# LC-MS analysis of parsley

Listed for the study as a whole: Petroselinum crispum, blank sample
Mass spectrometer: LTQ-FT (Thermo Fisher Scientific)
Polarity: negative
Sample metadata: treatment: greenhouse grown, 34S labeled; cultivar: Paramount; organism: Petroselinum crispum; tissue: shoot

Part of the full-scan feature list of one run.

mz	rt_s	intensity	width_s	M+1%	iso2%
546.2677	2670	1.7e4	9	-	-
545.2644	2672	9.0e4	15	15	-
923.2120	2672	7.7e4	13	47	10
299.0791	2672	5.7e4	17	15	-
741.2616	2672	4.8e4	15	32	-
633.2408	2672	2.9e4	20	28	-
417.2137	2672	2.7e4	15	25	-
815.3924	2672	2.2e4	15	43	-
687.1445	2672	1.8e4	17	39	-
625.1416	2674	6.7e4	15	24	-
583.3343	2674	3.1e4	84	33	-
295.0827	2674	1.9e4	20	-	-
413.1458	2674	1.8e4	22	23	-
621.3163	2676	1.0e5	13	22	-
609.1468	2676	9.0e4	13	25	4
729.2264	2676	8.0e4	13	32	5
635.1261	2676	3.3e4	18	23	-
467.1202	2676	3.1e4	16	25	-
857.2003	2676	3.0e4	38	54	-
673.2363	2676	2.9e4	15	24	29
537.1256	2676	2.6e4	18	26	-
621.1466	2676	2.3e4	18	-	-
713.3611	2676	1.9e4	13	35	-
526.2212	2676	1.9e4	13	-	-
347.1174	2678	8.4e4	22	14	-
755.1831	2678	7.6e4	16	41	10
735.2710	2678	5.4e4	16	30	-
665.1365	2678	4.8e4	18	33	-
817.3143	2678	3.7e4	14	42	-
485.1672	2678	2.3e4	18	26	-
733.2751	2678	2.2e4	14	39	-
421.1145	2678	2.2e4	13	-	-
709.3294	2678	2.1e4	18	50	-
1069.3058	2678	2.1e4	31	64	-
801.3194	2678	1.8e4	16	42	-
650.0291	2678	1.7e4	21	-	-
375.1665	2681	6.6e4	16	16	-
761.2666	2681	6.2e4	29	38	-
1017.4405	2681	4.4e4	20	45	-
591.2665	2681	3.7e4	18	28	-
